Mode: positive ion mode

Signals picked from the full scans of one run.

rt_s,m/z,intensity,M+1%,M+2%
1051,616.575,5.4e1,-,-
1051,660.627,4.8e1,-,-
1051,652.650,3.9e1,-,-
1051,512.497,3.6e1,-,-
1051,495.452,2.6e1,-,-
1051,619.429,1.8e1,-,-
1051,541.557,1.6e1,-,-
1052,546.487,4.2e1,-,-
1052,508.477,3.5e1,-,-
1052,591.561,3.5e1,-,-
1052,513.401,2.9e1,-,-
1052,707.475,1.8e1,-,-
1052,657.597,1.6e1,-,-
1052,124.085,1.2e1,-,-
1052,644.597,5.5e1,-,-
1052,623.631,3.6e1,-,-
1052,567.559,3.4e1,-,-
1052,443.321,3.3e1,-,-
1052,659.641,2.1e1,-,-
1052,701.648,1.8e1,-,-
1053,524.516,5.4e1,-,-
1053,560.503,3.6e1,-,-
1053,399.308,3.1e1,-,-
1053,686.639,3.1e1,-,-
1053,506.461,3.0e1,-,-
1053,663.673,3.0e1,-,-
1053,575.522,2.9e1,-,-
1053,490.432,1.9e1,-,-
1053,562.531,5.3e1,-,-
1053,522.494,4.9e1,-,-
1053,621.616,4.7e1,-,-
1053,401.285,4.5e1,-,-
1053,684.619,3.4e1,-,-
1053,539.520,2.5e1,-,-
1053,680.699,2.2e1,-,-
1053,541.542,2.2e1,-,-
1053,531.376,1.6e1,-,-
1053,453.406,1.0e1,-,-
1053,789.618,9.1e0,-,-
1054,593.565,4.6e1,-,-
1054,635.621,4.1e1,-,-
1054,574.534,3.8e1,-,-
1054,571.486,2.7e1,-,-
1054,587.504,2.0e1,-,-
1054,687.634,2.0e1,-,-
1054,533.352,1.6e1,-,-
1054,662.651,4.8e1,-,-
1054,558.498,3.1e1,-,-
1054,327.243,1.6e1,-,-
1054,500.517,1.5e1,-,-
1054,476.414,1.2e1,-,-
1054,583.466,1.2e1,-,-
1055,313.232,4.1e1,-,-
1055,678.676,3.8e1,-,-
1055,445.319,3.8e1,-,-
1055,593.578,3.6e1,-,-
1055,429.307,3.5e1,-,-
1055,532.480,3.1e1,-,-
1055,537.508,2.8e1,-,-
1055,542.442,1.9e1,-,-
1055,466.423,1.4e1,-,-
1055,676.668,4.5e1,-,-
1055,624.640,4.3e1,-,-
1055,415.300,3.1e1,-,-
1055,653.673,2.3e1,-,-
1055,147.981,1.7e1,-,-
1055,713.665,1.1e1,-,-
1056,102.128,4.0e1,-,-
1056,445.310,3.6e1,-,-
1056,546.481,3.4e1,-,-
1056,628.572,3.1e1,-,-
1056,508.482,2.7e1,-,-
1056,525.506,2.6e1,-,-
1056,304.971,2.2e1,-,-
1056,654.602,2.1e1,-,-
1056,529.436,2.0e1,-,-
1056,250.173,1.4e1,-,-
1056,588.532,4.7e1,-,-
1056,686.644,3.0e1,-,-
1056,413.258,2.9e1,-,-
1056,498.511,1.6e1,-,-
1057,469.094,5.1e1,-,-
1057,359.234,1.4e1,-,-
1057,609.610,4.5e1,-,-
1057,602.563,4.4e1,-,-
1057,702.691,2.8e1,-,-
1057,619.598,2.6e1,-,-
1057,704.696,2.5e1,-,-
1058,535.487,2.5e1,-,-
1058,401.934,2.1e1,-,-
1058,135.008,1.5e1,-,-
1058,621.412,1.3e1,-,-
1058,462.861,1.1e1,-,-
1058,548.509,4.2e1,-,-
1058,270.971,1.5e1,-,-
1059,430.909,4.9e1,-,-
1059,583.590,2.9e1,-,-
1059,691.689,2.7e1,-,-
1059,519.451,2.6e1,-,-
1059,605.894,2.2e1,-,-
1059,477.413,1.5e1,-,-
1059,579.556,3.5e1,-,-
1059,545.478,3.0e1,-,-
1059,569.584,2.3e1,-,-
1059,750.521,2.1e1,-,-
1059,721.508,1.5e1,-,-
1060,638.649,4.5e1,54,-
1060,607.597,4.4e1,-,-
1060,357.257,4.3e1,-,-
1060,533.469,2.8e1,-,-
1060,630.586,5.0e1,-,-
1060,534.487,5.0e1,-,-
1060,562.527,4.8e1,-,-
1060,158.961,4.6e1,-,-
1060,614.566,2.9e1,-,-
1060,728.681,2.8e1,-,-
1060,547.500,2.7e1,-,-
1060,640.556,2.2e1,-,-
1061,662.653,5.7e1,-,-
1061,624.631,5.5e1,-,-
1061,413.273,3.3e1,-,-
1061,129.988,3.0e1,-,-
1061,730.719,2.2e1,-,-
1061,598.610,2.2e1,-,-
1061,677.675,2.1e1,-,-
1061,763.521,2.0e1,-,-
1061,615.558,3.4e1,-,-
1061,617.565,2.8e1,-,-
1061,506.467,2.8e1,-,-
1061,481.441,2.1e1,-,-
1061,724.702,1.7e1,-,-
1061,242.923,1.6e1,-,-
1061,456.452,1.1e1,-,-
1062,610.620,5.7e1,-,-
1062,647.614,5.4e1,-,-
1062,674.640,4.3e1,-,-
1062,575.524,3.1e1,-,-
1062,217.105,2.8e1,-,-
1062,570.593,2.7e1,-,-
1062,561.518,2.6e1,-,-
1062,747.567,2.2e1,-,-
1062,707.475,1.3e1,-,-
1062,688.667,3.9e1,-,-
1062,567.560,3.3e1,-,-
1062,598.556,3.3e1,-,-
1062,619.575,3.3e1,-,-
1062,557.470,3.0e1,-,-
1062,498.503,2.4e1,-,-
1062,304.975,1.8e1,-,-
1062,483.472,1.1e1,-,-
1063,658.628,4.6e1,-,-
1063,565.540,4.3e1,-,-
1063,520.476,4.1e1,-,-
1063,534.495,4.1e1,-,-
1063,563.531,3.2e1,-,-
1063,415.287,2.7e1,-,-
1063,718.693,1.9e1,-,-
1063,619.443,1.3e1,-,-
1063,550.528,5.7e1,-,-
1063,700.665,3.2e1,-,-
1063,625.655,2.1e1,-,-
1063,513.434,2.1e1,-,-
1063,677.666,2.1e1,-,-
1063,514.530,1.9e1,-,-
1064,265.959,4.9e1,-,-
1064,579.551,4.8e1,-,-
1064,496.482,3.3e1,-,-
1064,587.515,2.6e1,-,-
1064,687.636,2.6e1,-,-
1064,507.439,2.6e1,-,-
1064,492.447,2.4e1,-,-
1064,503.421,2.3e1,-,-
1064,695.482,1.1e1,-,-
1064,593.566,4.9e1,-,-
1064,526.526,4.7e1,-,-
1064,621.605,4.1e1,-,-
1064,525.519,2.9e1,-,-
1064,489.330,1.8e1,-,-
1064,490.424,1.7e1,-,-
1065,660.638,5.4e1,-,-
1065,357.264,4.9e1,-,-
1065,619.594,3.4e1,-,-
1065,763.528,2.8e1,-,-
1065,544.475,2.5e1,-,-
1065,643.586,2.1e1,-,-
1065,570.486,2.0e1,-,-
1065,500.512,1.7e1,-,-
1065,504.453,1.6e1,-,-
1065,522.499,4.0e1,-,-
1065,549.512,3.1e1,-,-
1065,589.537,2.9e1,-,-
1065,430.908,2.6e1,-,-
1065,555.565,2.2e1,-,-
1065,261.127,2.0e1,-,-
1065,499.496,1.4e1,-,-
1066,560.502,4.5e1,-,-
1066,628.565,3.9e1,-,-
1066,510.494,3.9e1,-,-
1066,385.288,3.4e1,-,-
1066,670.618,3.2e1,-,-
